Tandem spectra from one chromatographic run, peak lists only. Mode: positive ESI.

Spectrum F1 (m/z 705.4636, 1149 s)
132.9826 | 48.1
153.0204 | 42.3
164.0886 | 41.3
168.0978 | 40.4
214.9602 | 56.7
216.9279 | 100.0
221.0773 | 38.5
226.9499 | 36.5
227.9586 | 44.2
236.1563 | 40.4
290.1742 | 39.4
328.2238 | 36.5
337.2894 | 37.5
341.2377 | 44.2
371.1008 | 37.5
415.2941 | 43.3
430.9239 | 49.0
472.3661 | 37.5
482.3766 | 39.4
483.4438 | 48.1
513.0963 | 39.4
517.8049 | 57.7
521.3300 | 39.4
567.4472 | 38.5
573.4702 | 38.5
574.4668 | 37.5
603.5731 | 37.5
630.4767 | 39.4
635.4724 | 93.3
638.2065 | 43.3
639.5347 | 39.4
645.3766 | 37.5
649.4380 | 52.9
687.6558 | 40.4
701.6774 | 40.4
703.5538 | 51.9

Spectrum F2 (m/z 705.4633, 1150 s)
136.0623 | 41.0
158.9604 | 36.2
173.0741 | 50.5
218.1031 | 38.1
220.1036 | 42.9
236.1725 | 41.9
266.9692 | 40.0
281.2697 | 37.1
357.2387 | 40.0
364.2701 | 43.8
372.0991 | 41.0
373.1864 | 40.0
430.9190 | 62.9
431.9197 | 45.7
460.8792 | 36.2
481.5124 | 41.9
498.3540 | 43.8
498.5273 | 41.0
509.4115 | 37.1
519.3651 | 41.9
523.4691 | 37.1
532.3406 | 47.6
554.8458 | 54.3
556.5067 | 41.0
561.3675 | 41.9
569.4176 | 40.0
635.4628 | 100.0
641.6113 | 39.1
660.4773 | 61.9
687.7507 | 44.8
702.3221 | 38.1
702.4540 | 69.5
703.3246 | 39.1
703.5149 | 40.0
703.6339 | 38.1
703.6783 | 41.9

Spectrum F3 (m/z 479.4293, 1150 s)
125.1006 | 18.8
184.1565 | 23.2
185.0408 | 14.8
195.1384 | 15.5
199.1570 | 15.9
203.7930 | 16.2
217.1028 | 37.7
225.1436 | 25.5
226.1427 | 14.8
226.9475 | 16.2
251.2561 | 15.5
253.0292 | 20.7
263.1262 | 18.1
280.2991 | 14.0
286.2889 | 17.3
309.1883 | 14.8
321.3242 | 19.6
322.3224 | 15.1
337.6959 | 18.4
351.0470 | 19.6
377.3014 | 46.1
378.3066 | 23.2
379.3017 | 17.0
379.3482 | 15.5
421.3606 | 42.4
422.3684 | 27.7
423.3704 | 18.8
435.3518 | 15.1
441.2987 | 29.9
459.3508 | 19.2
461.4269 | 100.0
462.4280 | 45.0
463.4330 | 23.2
468.8567 | 21.4
476.3227 | 15.9
477.4113 | 15.5

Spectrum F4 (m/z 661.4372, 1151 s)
136.8291 | 5.9
173.0778 | 6.0
175.0792 | 6.4
176.1131 | 5.3
217.0992 | 17.7
218.1201 | 5.1
231.0913 | 6.2
282.1474 | 5.6
287.1912 | 5.3
340.3554 | 5.2
368.2723 | 6.2
404.2023 | 7.1
415.2084 | 6.4
441.0391 | 7.3
478.3714 | 6.6
481.2968 | 8.2
485.3400 | 5.3
526.4361 | 5.5
546.4466 | 5.1
556.8806 | 6.2
574.3755 | 6.3
591.3517 | 5.8
621.4131 | 5.2
628.3837 | 6.4
632.1512 | 6.7
639.0105 | 7.8
643.5114 | 5.9
654.0968 | 5.3
657.3893 | 5.2
657.9078 | 6.3
658.3977 | 5.3
658.4412 | 7.0
658.5186 | 5.9
659.3211 | 5.9
659.5061 | 6.2
661.4466 | 100.0

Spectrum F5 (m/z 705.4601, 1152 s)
173.0755 | 28.2
212.7740 | 25.3
217.0981 | 100.0
218.1083 | 35.3
218.9233 | 25.9
219.0942 | 24.7
221.0784 | 30.6
226.9528 | 34.7
235.1269 | 25.3
236.1504 | 28.8
239.1173 | 36.5
275.1108 | 29.4
282.1574 | 28.2
293.1413 | 35.3
303.2318 | 22.9
319.2208 | 28.8
383.2607 | 23.5
392.3618 | 24.1
415.3260 | 24.7
445.0988 | 23.5
466.2730 | 24.1
472.3655 | 25.3
473.3913 | 23.5
481.2523 | 24.1
505.4376 | 31.8
554.3800 | 25.9
555.3833 | 22.9
561.4034 | 27.1
566.8807 | 24.7
613.3521 | 24.7
639.4785 | 32.4
671.0234 | 25.3
686.6737 | 30.0
703.2380 | 24.7
703.5526 | 25.9
703.6375 | 34.1

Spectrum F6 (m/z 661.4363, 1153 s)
124.1155 | 11.1
130.0407 | 10.6
146.8163 | 15.2
173.0779 | 100.0
175.0270 | 12.6
175.9581 | 12.3
178.0603 | 11.4
217.1034 | 25.5
221.1115 | 12.6
231.1373 | 16.4
249.1120 | 12.0
261.1281 | 11.4
309.1321 | 10.8
366.3050 | 12.3
413.2128 | 10.6
456.4287 | 12.9
509.8784 | 14.1
510.3639 | 12.0
529.3045 | 11.4
572.4703 | 10.8
573.5042 | 11.7
584.5296 | 10.8
592.0793 | 10.6
594.3685 | 12.9
594.4888 | 13.2
600.5508 | 13.5
616.9424 | 10.6
646.5508 | 16.1
647.6191 | 14.4
657.4980 | 13.5
657.6321 | 10.6
657.9012 | 14.4
658.4067 | 15.0
658.5961 | 15.2
659.3928 | 11.4
659.9193 | 12.6

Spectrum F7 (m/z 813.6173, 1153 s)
83.9024 | 5.9
133.0310 | 6.7
152.8876 | 7.7
173.0708 | 6.6
208.9105 | 5.5
226.9489 | 8.0
230.2424 | 6.2
256.9604 | 7.0
287.0974 | 5.8
317.2119 | 6.2
325.0335 | 7.7
325.9024 | 5.5
326.2155 | 6.4
326.8775 | 8.0
327.1715 | 7.2
327.2268 | 100.0
327.3082 | 7.5
328.2270 | 18.9
329.1643 | 8.6
329.2335 | 6.6
330.2542 | 7.0
362.9149 | 9.5
409.2690 | 6.9
440.3132 | 6.7
463.2004 | 5.5
627.5073 | 8.0
661.3722 | 7.3
703.2501 | 6.1
749.4836 | 8.3
782.4882 | 7.5
782.5082 | 7.2
782.9994 | 12.2
783.4962 | 6.1
810.5459 | 9.7
811.5441 | 5.6
811.8101 | 6.4

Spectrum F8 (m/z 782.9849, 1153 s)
88.8707 | 13.7
158.9636 | 44.9
172.9346 | 13.7
184.0714 | 27.7
185.0823 | 22.4
187.8126 | 14.3
201.0347 | 16.8
226.9506 | 100.0
227.9890 | 13.7
229.9586 | 14.0
275.1148 | 16.5
293.1692 | 15.9
294.0218 | 15.9
294.9342 | 95.6
295.0842 | 13.7
296.9430 | 15.3
301.2149 | 31.4
337.1469 | 16.8
358.0477 | 13.1
421.2416 | 15.6
431.2845 | 13.4
467.9818 | 13.1
511.8938 | 13.4
515.3039 | 13.1
524.3569 | 13.1
544.6534 | 15.9
695.5214 | 39.6
696.5191 | 19.0
697.5127 | 18.7
779.5191 | 47.0
779.5410 | 26.2
779.9799 | 17.4
780.5225 | 48.3
780.6132 | 14.3
781.2478 | 13.1
781.4059 | 17.4

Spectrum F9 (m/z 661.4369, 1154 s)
136.0648 | 13.9
158.9668 | 13.0
171.9365 | 12.0
173.0213 | 12.7
173.0781 | 100.0
175.0378 | 11.4
177.0898 | 13.6
217.1046 | 40.4
218.1149 | 12.0
219.1049 | 21.1
237.9624 | 13.2
249.0999 | 11.4
261.1285 | 12.7
345.1655 | 13.0
377.2348 | 14.5
441.2959 | 14.8
484.3251 | 16.0
508.5318 | 13.6
521.4631 | 13.9
523.4831 | 14.8
525.3975 | 13.2
594.4412 | 12.3
603.7166 | 18.7
607.3654 | 11.4
609.9138 | 15.4
624.5005 | 11.4
637.1226 | 13.0
637.9418 | 14.5
638.0323 | 14.8
643.9380 | 13.9
657.4888 | 12.3
657.5445 | 13.0
658.4791 | 12.7
658.5760 | 19.6
659.4278 | 14.8
659.4745 | 21.1

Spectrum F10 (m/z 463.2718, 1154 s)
127.1497 | 20.3
149.1311 | 21.3
150.1318 | 25.7
173.1313 | 23.8
200.1471 | 18.3
201.1592 | 19.8
239.1121 | 27.2
251.0828 | 19.3
257.2513 | 29.7
291.1761 | 23.3
302.3740 | 26.2
349.8479 | 24.3
355.2555 | 18.8
363.1999 | 25.7
377.2735 | 17.3
377.8884 | 28.2
393.2126 | 100.0
393.2432 | 21.8
394.2112 | 23.3
405.3091 | 20.8
416.1961 | 20.3
416.3464 | 21.8
417.3054 | 17.3
419.3264 | 13.9
420.3353 | 18.8
422.3255 | 17.3
425.2428 | 22.3
441.9525 | 18.8
445.2722 | 37.6
446.2715 | 12.4
460.3584 | 22.3
460.7984 | 23.3
461.2327 | 14.9
461.3544 | 18.3
461.4109 | 38.6

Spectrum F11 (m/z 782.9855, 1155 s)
65.9599 | 12.8
128.0647 | 10.6
139.1044 | 9.0
158.9616 | 19.8
175.1326 | 9.2
184.0755 | 20.8
185.0762 | 8.6
217.1051 | 20.0
226.9502 | 100.0
227.9563 | 10.6
248.9397 | 8.8
252.8679 | 8.8
288.1781 | 8.6
292.2162 | 9.0
294.9412 | 62.6
295.9385 | 14.4
301.2117 | 46.2
313.3109 | 9.4
373.1714 | 10.6
385.2442 | 8.8
386.1550 | 8.8
522.3407 | 9.2
695.5162 | 11.4
696.5267 | 14.0
714.5972 | 9.2
725.5620 | 8.6
743.0309 | 9.4
762.6906 | 8.8
778.5699 | 9.4
779.5413 | 23.4
779.7130 | 9.4
780.4914 | 16.8
780.5525 | 38.8

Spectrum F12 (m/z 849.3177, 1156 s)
63.0096 | 9.0
158.9632 | 41.6
173.0793 | 11.3
176.1375 | 8.2
197.0616 | 10.3
215.0628 | 8.2
226.9494 | 68.3
279.1974 | 9.5
294.9375 | 9.7
300.0457 | 9.5
304.9613 | 11.8
315.1561 | 8.2
360.3492 | 8.8
361.2754 | 9.2
361.3428 | 9.2
362.8699 | 8.0
362.9297 | 100.0
363.9343 | 15.8
364.9230 | 9.5
367.0867 | 9.5
413.2736 | 9.2
423.1725 | 8.6
428.2683 | 8.0
429.9221 | 10.3
430.9143 | 10.3
442.3040 | 9.7
488.4027 | 8.0
497.3328 | 11.1
509.3927 | 8.4
574.3775 | 9.2
583.3177 | 9.2
762.4980 | 9.5
779.4940 | 8.0
782.4731 | 9.0
782.5176 | 8.6
783.5462 | 9.9

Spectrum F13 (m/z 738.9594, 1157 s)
111.1091 | 12.6
152.0448 | 18.1
158.9592 | 14.5
228.9579 | 13.2
251.1206 | 13.2
252.9026 | 13.2
254.0846 | 13.2
265.9608 | 14.2
307.1584 | 17.7
400.9889 | 12.9
416.3381 | 20.3
419.2346 | 13.2
454.3434 | 14.8
455.3159 | 16.1
456.3603 | 12.6
463.3053 | 13.5
465.3291 | 13.2
469.9220 | 18.4
474.3863 | 14.2
495.3019 | 13.9
499.4033 | 13.2
519.4332 | 13.2
537.3627 | 12.6
598.4706 | 13.2
673.7146 | 15.5
702.8604 | 15.2
703.5941 | 12.6
709.7474 | 13.5
718.6142 | 17.4
720.6965 | 14.8
735.4970 | 49.0
736.4785 | 21.9
736.5236 | 17.1
736.6060 | 100.0

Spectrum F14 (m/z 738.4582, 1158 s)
153.0868 | 21.8
197.9309 | 22.6
218.1055 | 16.9
249.0990 | 18.9
249.9385 | 20.6
253.1678 | 18.1
254.9507 | 17.7
292.1166 | 16.9
293.1687 | 17.7
318.9756 | 16.9
362.9238 | 25.9
365.2118 | 21.8
366.9140 | 19.7
430.3790 | 20.2
445.1367 | 21.4
465.3291 | 24.7
474.3739 | 16.5
475.3982 | 18.9
480.1451 | 16.5
496.3641 | 16.5
498.9037 | 18.9
547.3499 | 17.3
562.8572 | 21.4
571.4602 | 16.9
580.5073 | 18.1
602.2434 | 18.5
695.4484 | 18.1
714.3447 | 17.3
734.5511 | 24.7
734.8802 | 18.5
735.4812 | 30.9
735.5788 | 43.6
735.6566 | 21.4
736.0267 | 20.2
736.5009 | 23.0
736.6078 | 100.0

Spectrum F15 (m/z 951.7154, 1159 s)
168.1441 | 3.8
215.7632 | 4.6
217.1110 | 4.2
226.9479 | 13.3
244.1449 | 4.6
265.9663 | 5.1
273.2588 | 4.0
274.1742 | 4.3
284.9561 | 3.8
307.0982 | 4.1
379.9638 | 4.6
396.3104 | 4.1
410.8683 | 3.7
430.9068 | 4.0
463.2739 | 3.8
465.3332 | 100.0
466.3358 | 31.0
467.3435 | 9.9
468.1963 | 4.8
469.9152 | 4.2
491.8823 | 4.1
497.3268 | 3.9
509.3723 | 4.8
529.4592 | 4.1
537.4534 | 4.0
594.3857 | 3.8
625.5931 | 4.2
635.8802 | 3.9
644.5471 | 3.8
715.6219 | 3.9
726.4069 | 3.9
739.4844 | 4.2
837.9608 | 4.8
929.3276 | 4.0
949.3355 | 3.9
951.7173 | 8.1

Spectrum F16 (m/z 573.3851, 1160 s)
123.1110 | 57.9
146.9732 | 43.9
173.0798 | 52.3
265.9555 | 36.5
301.1222 | 33.6
308.8035 | 50.5
377.2964 | 42.1
385.2361 | 32.7
417.4922 | 36.5
421.2420 | 36.5
429.1547 | 33.6
431.9961 | 35.5
438.5195 | 47.6
465.3525 | 42.1
487.4617 | 34.6
491.6674 | 44.9
507.3509 | 28.0
507.3962 | 36.5
508.3674 | 33.6
509.3442 | 50.5
509.3802 | 34.6
511.2101 | 34.6
525.3241 | 34.6
526.2825 | 48.6
527.3926 | 35.5
528.4091 | 24.3
529.4515 | 34.6
540.4976 | 29.9
556.9905 | 34.6
568.0032 | 42.1
570.3695 | 100.0
570.4702 | 33.6
571.3286 | 33.6
571.4172 | 52.3
571.4992 | 29.0
571.5665 | 34.6

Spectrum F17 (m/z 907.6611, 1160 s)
158.9652 | 6.1
198.9604 | 6.4
217.1020 | 5.2
226.9487 | 21.2
276.9437 | 5.0
293.2274 | 5.7
294.9405 | 5.4
298.1902 | 7.1
317.9890 | 5.3
337.1402 | 7.0
375.2618 | 7.1
417.8908 | 5.0
420.2948 | 5.5
430.9177 | 6.7
436.7998 | 6.7
461.4092 | 7.6
462.4316 | 5.0
465.3336 | 100.0
466.3402 | 30.4
467.3442 | 15.9
469.6587 | 4.8
479.3442 | 6.6
481.1849 | 5.4
483.3506 | 9.0
489.3795 | 5.3
498.8962 | 9.1
507.3796 | 8.4
607.2596 | 6.7
625.2314 | 4.8
664.4680 | 5.5
701.9424 | 5.2
738.4747 | 4.8
830.5581 | 5.7
905.5566 | 5.0
905.6982 | 5.1
905.8199 | 6.7

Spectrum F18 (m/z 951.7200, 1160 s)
158.9634 | 6.9
226.9498 | 8.3
265.9557 | 7.6
293.8992 | 7.2
324.2807 | 7.8
360.0808 | 6.4
362.9269 | 9.8
385.2178 | 9.1
401.9340 | 7.6
409.2170 | 6.2
417.3498 | 7.8
430.3760 | 6.6
431.9193 | 6.4
437.1785 | 6.8
448.2677 | 7.5
461.8882 | 6.4
463.2666 | 6.6
463.4080 | 6.1
465.2307 | 8.0
465.3318 | 100.0
466.3370 | 45.6
467.3427 | 11.5
468.2967 | 6.8
469.9220 | 7.1
474.2030 | 6.8
482.2989 | 6.4
577.3781 | 7.2
606.1785 | 7.1
679.5077 | 7.1
681.3664 | 6.1
731.4493 | 6.9
799.5740 | 6.5
947.7872 | 6.4
949.7318 | 8.4
949.8798 | 6.2
951.7260 | 12.0

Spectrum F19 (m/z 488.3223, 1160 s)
97.0202 | 31.8
107.9678 | 35.4
129.9886 | 32.7
199.1233 | 43.6
200.9503 | 43.6
220.8395 | 33.6
265.9718 | 32.7
269.0350 | 40.0
272.2570 | 32.7
299.8732 | 33.6
302.1316 | 34.5
313.9840 | 37.2
325.1773 | 33.6
339.2559 | 33.6
407.3670 | 37.2
423.3279 | 33.6
441.3165 | 39.1
451.3239 | 45.4
465.1191 | 40.0
473.3870 | 32.7
477.8376 | 35.4
483.8562 | 32.7
485.0916 | 36.4
485.3396 | 100.0
485.9648 | 53.6
486.3489 | 98.1

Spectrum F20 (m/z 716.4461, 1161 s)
66.9076 | 8.3
116.9261 | 8.6
130.8530 | 9.4
132.9905 | 9.0
144.0760 | 12.1
158.9657 | 35.7
165.1624 | 8.5
174.0840 | 8.3
184.8929 | 9.9
217.1028 | 13.2
219.1048 | 8.5
226.9515 | 100.0
227.9523 | 12.6
242.9198 | 8.3
261.1361 | 9.4
311.2758 | 10.8
313.2137 | 8.6
427.1553 | 10.6
430.9121 | 21.3
442.3061 | 9.2
460.3434 | 9.9
515.9003 | 14.1
532.4720 | 8.8
575.4909 | 12.1
576.6340 | 9.4
581.3837 | 10.8
649.4753 | 9.9
656.5785 | 9.6
657.3795 | 9.0
686.2623 | 10.3
700.7021 | 9.9
713.3575 | 18.4
713.4495 | 13.5
713.9833 | 14.1
714.4802 | 23.6
714.6139 | 9.4

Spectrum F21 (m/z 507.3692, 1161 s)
139.1073 | 3.1
163.1529 | 3.2
191.1873 | 3.2
205.2029 | 3.4
287.0081 | 3.1
294.8261 | 3.1
415.0010 | 3.1
430.0603 | 3.1
439.1434 | 3.4
463.2925 | 3.6
465.2567 | 3.3
465.3371 | 100.0
465.4424 | 3.2
466.3384 | 25.4
467.3397 | 3.1
485.3045 | 3.1
505.3214 | 3.4

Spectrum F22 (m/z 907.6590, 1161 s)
158.9631 | 19.9
185.1176 | 5.9
226.9503 | 22.7
241.1673 | 6.0
243.9354 | 5.6
248.2284 | 6.0
265.9666 | 9.8
311.3025 | 6.1
323.1149 | 6.2
362.9270 | 9.8
365.9301 | 6.6
377.3100 | 5.6
392.3059 | 6.8
431.9363 | 5.6
461.4322 | 6.2
465.1429 | 6.5
465.3370 | 100.0
466.3404 | 35.2
467.3160 | 6.1
481.3184 | 11.1
491.3875 | 6.2
499.3790 | 5.7
548.4723 | 5.6
597.2665 | 6.4
606.1522 | 6.4
642.1038 | 7.0
702.8696 | 22.1
768.4930 | 6.4
770.8438 | 7.0
777.5613 | 7.0
837.5840 | 7.7
891.5321 | 7.0
903.6669 | 6.5
904.5616 | 8.3
905.5167 | 5.9
905.7960 | 7.6

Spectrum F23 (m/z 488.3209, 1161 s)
138.8469 | 30.6
184.8198 | 24.2
217.1060 | 23.6
226.9578 | 55.4
235.9413 | 23.6
265.9652 | 32.5
338.0196 | 22.9
340.9240 | 35.7
352.8751 | 28.7
377.2984 | 27.4
409.4084 | 29.3
421.2348 | 26.1
432.3293 | 22.3
439.3478 | 19.8
445.0017 | 22.3
445.2616 | 24.9
450.4429 | 23.6
450.9837 | 37.6
471.3492 | 24.9
473.3346 | 28.0
477.3355 | 23.6
485.0810 | 25.5
485.3121 | 63.1
485.3530 | 100.0
485.9717 | 24.9
486.3227 | 47.8
486.3573 | 69.4

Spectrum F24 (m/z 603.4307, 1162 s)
128.9475 | 40.2
152.0039 | 56.3
158.9631 | 59.8
173.0768 | 49.4
196.9759 | 44.9
206.9028 | 46.0
210.0814 | 51.7
226.9540 | 100.0
242.1853 | 55.2
257.0865 | 48.3
294.9492 | 42.5
319.2768 | 51.7
362.9280 | 40.2
371.8093 | 41.4
399.1804 | 47.1
400.2897 | 44.9
401.9200 | 49.4
403.0660 | 50.6
405.4351 | 48.3
414.3728 | 42.5
449.2820 | 56.3
455.2816 | 46.0
461.3304 | 52.9
465.3323 | 80.5
466.3368 | 52.9
533.3588 | 44.9
536.0097 | 40.2
539.3604 | 43.7
547.4405 | 40.2
562.4461 | 46.0
570.8701 | 42.5
587.4861 | 48.3
600.5612 | 55.2
601.0179 | 43.7
601.4185 | 62.1
601.4716 | 41.4

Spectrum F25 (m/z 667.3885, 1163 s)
97.0301 | 48.0
207.1856 | 42.0
218.1005 | 42.0
226.9481 | 66.0
231.0924 | 47.0
233.1237 | 46.0
251.1240 | 43.0
311.2781 | 45.0
316.2739 | 78.0
344.9771 | 41.0
376.9065 | 47.0
383.1378 | 41.0
385.2277 | 47.0
407.1917 | 41.0
418.4448 | 43.0
430.9047 | 70.0
463.2029 | 65.0
468.8832 | 44.0
473.4021 | 44.0
507.2986 | 54.0
507.6573 | 40.0
533.3613 | 40.0
537.3112 | 100.0
538.3001 | 64.0
541.3199 | 50.0
548.4142 | 42.0
577.3632 | 47.0
599.1335 | 51.0
601.5023 | 45.0
603.4333 | 48.0
621.5002 | 60.0
628.9703 | 41.0
636.4098 | 41.0
663.4730 | 61.0
664.4671 | 63.0
665.4354 | 51.0

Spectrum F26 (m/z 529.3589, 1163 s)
107.0846 | 44.9
133.1070 | 65.4
158.9582 | 39.7
173.1785 | 61.6
216.9249 | 48.7
217.0231 | 57.7
226.9388 | 52.6
227.9594 | 59.0
232.1799 | 59.0
239.0987 | 61.6
255.9347 | 57.7
276.2224 | 52.6
283.2865 | 55.1
301.1295 | 62.8
326.8884 | 59.0
368.6675 | 48.7
375.8447 | 47.4
393.2116 | 48.7
419.1979 | 46.2
424.9803 | 52.6
464.1201 | 51.3
464.2230 | 47.4
466.3352 | 57.7
467.3157 | 47.4
473.3761 | 48.7
485.3026 | 60.3
487.2953 | 69.2
487.3663 | 41.0
493.1254 | 46.2
509.4032 | 48.7
510.3504 | 50.0
512.4265 | 92.3
515.2372 | 46.2
526.3208 | 100.0
527.3932 | 60.3
527.4390 | 56.4

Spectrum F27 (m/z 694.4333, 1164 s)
140.0684 | 56.4
163.1521 | 66.7
173.0798 | 80.8
217.1020 | 59.0
218.0033 | 62.8
265.9653 | 74.4
336.3623 | 64.1
362.9267 | 52.6
384.2329 | 55.1
401.9344 | 61.5
406.7487 | 60.3
418.9250 | 57.7
421.9082 | 60.3
435.3079 | 60.3
442.2997 | 60.3
455.1630 | 61.5
475.1181 | 60.3
505.3096 | 52.6
524.8271 | 65.4
555.2211 | 64.1
576.3635 | 57.7
627.2139 | 65.4
633.2098 | 67.9
657.1007 | 71.8
663.1759 | 51.3
673.1361 | 60.3
680.5875 | 55.1
690.4102 | 61.5
691.4526 | 96.1
691.9692 | 100.0
692.1351 | 80.8
692.3310 | 64.1
692.4513 | 83.4
692.4590 | 87.2

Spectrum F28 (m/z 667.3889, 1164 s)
112.0815 | 53.1
128.1548 | 61.7
130.0930 | 46.9
158.9695 | 51.9
162.1089 | 49.4
207.0364 | 63.0
226.9517 | 100.0
242.9374 | 46.9
277.0990 | 51.9
283.2572 | 48.1
303.0249 | 69.2
307.2770 | 48.1
310.2918 | 48.1
311.2915 | 95.1
315.1490 | 56.8
316.2706 | 55.6
329.2458 | 46.9
373.3134 | 58.0
385.2145 | 49.4
386.2448 | 55.6
407.2076 | 75.3
439.2159 | 49.4
496.2711 | 82.7
503.5037 | 51.9
537.3046 | 60.5
539.3161 | 58.0
540.3149 | 70.4
572.9902 | 49.4
576.4926 | 51.9
597.2690 | 54.3
597.3680 | 63.0
600.2589 | 61.7
635.8971 | 48.1
652.5974 | 53.1
661.0352 | 50.6
664.5033 | 80.3

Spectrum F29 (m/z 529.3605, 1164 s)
170.9643 | 64.4
171.1544 | 56.1
207.0336 | 52.0
220.0328 | 60.3
221.0791 | 61.6
226.9568 | 47.9
239.0997 | 71.2
243.2104 | 60.3
243.9404 | 52.0
256.9576 | 47.9
327.9036 | 52.0
357.1410 | 52.0
367.1205 | 52.0
391.1695 | 54.8
392.4578 | 58.9
411.3417 | 67.1
416.9434 | 61.6
437.3575 | 54.8
442.1072 | 60.3
465.3329 | 50.7
477.2767 | 65.7
483.3635 | 54.8
486.4341 | 49.3
492.3650 | 60.3
493.0851 | 68.5
510.3863 | 63.0
523.0276 | 54.8
526.3126 | 53.4
526.3705 | 100.0
526.8079 | 54.8
527.1551 | 50.7
527.2814 | 54.8
527.3811 | 93.1

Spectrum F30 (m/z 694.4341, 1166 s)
181.9784 | 39.5
188.1052 | 47.7
200.9536 | 41.3
217.1019 | 55.1
218.1243 | 64.2
221.1329 | 49.5
251.2410 | 43.1
284.1719 | 42.2
298.6723 | 40.4
333.9473 | 41.3
353.2893 | 41.3
357.1606 | 43.1
362.9199 | 63.3
397.7203 | 40.4
430.9058 | 41.3
465.2233 | 54.1
502.2149 | 40.4
523.8575 | 44.1
535.5015 | 39.5
555.1895 | 40.4
556.8744 | 52.3
557.8940 | 45.9
561.8783 | 39.5
605.8027 | 43.1
629.1986 | 57.8
657.4219 | 39.5
673.5353 | 44.9
683.4686 | 41.3
691.2855 | 43.1
691.4623 | 100.0
691.9838 | 83.5
692.4629 | 56.0

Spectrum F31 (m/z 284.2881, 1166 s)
71.9600 | 90.1
73.8788 | 57.4
108.0343 | 100.0
133.0911 | 100.0
173.1761 | 62.3
177.1140 | 72.1
200.2094 | 75.4
205.1539 | 68.8
217.1076 | 85.3
223.9864 | 63.9
243.1272 | 70.5
254.0883 | 65.6
270.3268 | 98.4
274.0504 | 78.7
282.1663 | 63.9
282.2827 | 72.1

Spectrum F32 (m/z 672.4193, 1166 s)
189.0180 | 54.0
226.9530 | 100.0
243.0744 | 66.2
262.1753 | 68.9
265.9547 | 75.6
283.2724 | 60.8
294.9348 | 56.7
301.2127 | 55.4
311.3005 | 58.1
312.3082 | 60.8
335.2433 | 54.0
373.1259 | 59.4
383.2239 | 54.0
393.2831 | 54.0
400.1811 | 55.4
413.3311 | 54.0
420.9857 | 70.2
437.1962 | 63.5
442.8618 | 54.0
466.8474 | 59.4
469.9338 | 63.5
488.0035 | 68.9
523.3845 | 55.4
558.2561 | 56.7
603.4683 | 68.9
609.3890 | 54.0
635.8985 | 63.5
641.3911 | 59.4
657.6686 | 59.4
668.5496 | 72.9
669.9758 | 55.4
670.4174 | 89.2
670.5137 | 58.1
670.5772 | 98.6
670.6212 | 97.3

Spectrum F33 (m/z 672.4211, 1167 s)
139.1491 | 50.6
144.0754 | 65.5
158.9617 | 65.5
174.9536 | 50.6
178.1220 | 54.0
197.1509 | 58.6
206.0069 | 56.3
217.1052 | 56.3
221.1356 | 55.2
253.1213 | 56.3
265.9638 | 73.6
311.1482 | 49.4
311.2910 | 49.4
312.9378 | 71.3
324.9947 | 66.6
329.2396 | 56.3
359.0246 | 52.9
359.9302 | 60.9
401.9441 | 59.8
431.3557 | 55.2
472.3633 | 63.2
498.8969 | 50.6
518.5315 | 50.6
533.4532 | 52.9
564.4188 | 48.3
601.1912 | 52.9
613.5422 | 48.3
625.9491 | 64.3
642.3989 | 49.4
652.5885 | 100.0
661.9573 | 58.6
669.3704 | 56.3
669.5681 | 63.2
669.6288 | 73.6
669.9596 | 49.4
670.5198 | 52.9

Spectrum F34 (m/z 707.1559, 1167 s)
158.9648 | 9.9
217.1065 | 8.9
226.9482 | 13.5
243.9421 | 8.5
286.0132 | 8.5
294.9378 | 12.5
301.9659 | 10.1
362.9287 | 8.7
363.9238 | 10.7
374.3259 | 9.3
430.9196 | 9.9
432.8990 | 9.1
460.3715 | 8.9
491.2576 | 9.9
521.4135 | 8.9
559.2999 | 8.7
573.1719 | 8.9
589.4779 | 9.1
639.3505 | 8.9
639.5023 | 25.0
640.4872 | 12.5
640.9720 | 9.1
663.4637 | 14.3
672.4315 | 79.6
672.9396 | 100.0
673.1575 | 8.9
673.4357 | 21.2
674.4439 | 20.2
674.9557 | 11.1
687.3811 | 9.1
693.2485 | 8.5
703.6898 | 8.9
704.5637 | 21.4
704.9576 | 8.7
705.4791 | 20.0
705.6519 | 9.7

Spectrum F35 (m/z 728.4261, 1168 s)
113.0160 | 10.2
158.9669 | 9.5
226.9566 | 9.5
257.2227 | 9.3
277.1494 | 9.1
283.2664 | 12.6
320.2721 | 11.3
362.9266 | 9.7
430.7937 | 10.8
442.2834 | 12.6
444.1816 | 10.8
455.2643 | 9.5
489.3625 | 9.3
522.9235 | 9.5
526.3517 | 9.9
543.1367 | 9.3
550.9714 | 9.9
658.5716 | 9.5
661.4925 | 11.7
672.4347 | 10.8
685.4373 | 100.0
685.5924 | 9.7
686.4427 | 44.1
686.5517 | 9.3
687.4437 | 23.8
694.4537 | 66.9
694.9412 | 33.5
695.4506 | 20.3
695.9447 | 11.7
712.4019 | 9.3
713.5658 | 9.5
716.5250 | 9.9
725.1370 | 19.0
726.1402 | 17.4
726.5417 | 10.8
728.4337 | 17.2

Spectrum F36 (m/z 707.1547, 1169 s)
56.0199 | 12.7
88.0749 | 12.7
119.0872 | 13.2
129.9837 | 12.9
167.1802 | 13.2
173.0758 | 12.9
175.0848 | 13.5
218.1084 | 13.2
226.9463 | 48.5
227.9555 | 13.7
337.0443 | 14.3
362.8422 | 13.2
418.4635 | 12.7
557.4023 | 12.1
567.4610 | 12.1
626.9628 | 13.2
628.3939 | 12.7
638.4789 | 19.9
639.4921 | 82.7
640.4952 | 29.9
641.1811 | 12.9
641.5050 | 27.8
643.1077 | 16.4
651.4223 | 15.4
672.4296 | 100.0
672.5364 | 13.5
672.9346 | 84.9
673.4344 | 18.6
673.9341 | 15.4
674.4618 | 13.7
675.7495 | 12.1
683.9296 | 13.2
704.5302 | 12.9
705.1742 | 27.2
705.4765 | 60.1
705.5344 | 15.6

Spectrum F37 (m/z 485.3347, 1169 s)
137.0947 | 8.1
142.8519 | 8.1
142.9328 | 7.1
173.1176 | 7.3
214.9658 | 11.2
216.9284 | 9.5
231.9697 | 7.9
243.9397 | 7.7
265.9483 | 11.6
284.9997 | 8.3
338.9434 | 8.3
371.1657 | 8.5
381.3501 | 7.9
385.2449 | 9.7
396.2628 | 9.1
427.0244 | 8.9
440.3332 | 8.3
441.2967 | 16.6
442.3050 | 26.2
443.3071 | 12.2
448.2538 | 7.5
448.4266 | 9.1
464.4398 | 7.9
465.4355 | 7.1
467.3310 | 7.7
482.2338 | 6.9
482.2740 | 7.7
482.3368 | 17.2
483.1940 | 10.3
483.2543 | 11.4
483.2998 | 7.5
483.3588 | 9.1
483.4259 | 7.3
483.6666 | 7.1
485.3413 | 100.0

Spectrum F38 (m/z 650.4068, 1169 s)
76.9305 | 7.8
97.1042 | 6.1
157.1171 | 5.4
160.0673 | 5.9
184.9699 | 4.7
217.0998 | 11.2
218.1114 | 9.8
226.9509 | 15.7
242.9180 | 5.1
269.2138 | 5.3
307.2656 | 5.2
310.2331 | 5.2
319.1249 | 5.1
362.9195 | 8.0
378.8705 | 4.8
379.8978 | 5.1
452.2237 | 4.8
488.8719 | 5.1
523.8456 | 5.1
529.2852 | 5.2
581.3771 | 22.1
582.3787 | 7.8
583.3871 | 9.1
585.2548 | 5.2
603.3607 | 9.3
628.5436 | 4.8
629.5670 | 6.4
630.7561 | 4.9
647.3264 | 4.9
647.4304 | 10.9
647.5470 | 6.4
647.9624 | 4.9
648.4499 | 7.6
648.5621 | 7.1
648.6567 | 6.8
650.4155 | 100.0

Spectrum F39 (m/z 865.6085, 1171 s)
158.9628 | 100.0
173.0703 | 37.9
191.1766 | 41.4
204.1248 | 37.1
206.1374 | 35.3
217.0983 | 35.3
226.9518 | 68.1
231.1760 | 42.2
243.9364 | 35.3
320.1637 | 41.4
336.9344 | 36.2
399.1760 | 44.8
406.9559 | 36.2
416.9703 | 37.9
441.2987 | 71.5
442.2972 | 75.9
455.2774 | 41.4
455.3075 | 37.1
481.2924 | 42.2
491.4273 | 36.2
506.4582 | 40.5
533.2255 | 43.1
592.2516 | 37.9
593.2891 | 37.9
660.8075 | 41.4
663.1324 | 39.7
663.8655 | 44.8
694.9435 | 40.5
728.1078 | 37.1
732.6746 | 37.9
775.5927 | 35.3
783.4391 | 39.7
806.5878 | 36.2
854.4080 | 35.3
863.3792 | 35.3
863.6641 | 38.8

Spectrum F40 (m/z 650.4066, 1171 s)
133.0861 | 21.5
152.0422 | 19.3
155.1180 | 19.7
158.9603 | 20.6
205.0705 | 20.6
217.1062 | 55.6
243.1263 | 20.6
260.2636 | 22.0
298.1624 | 25.1
302.6920 | 25.5
351.2932 | 28.3
378.9022 | 20.2
437.3195 | 19.7
447.9049 | 31.8
451.1924 | 20.2
457.3008 | 19.3
473.3101 | 21.1
513.9583 | 21.1
570.3151 | 18.8
570.8571 | 19.3
583.6631 | 30.9
620.4127 | 20.2
639.9380 | 19.7
647.4367 | 61.0
647.5317 | 23.8
647.9402 | 38.1
648.4274 | 100.0
648.4954 | 26.0

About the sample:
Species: Peltigera hymenina (lichen)
Mass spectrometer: maXis
Method: UHPLC C18, Maxis Q-TOF, positive ESI
Material: lichen surface scrape
Extract: 50:50 acetonitrile/water
Dataset: Peltigera sp Lichen Average Surface Scrape
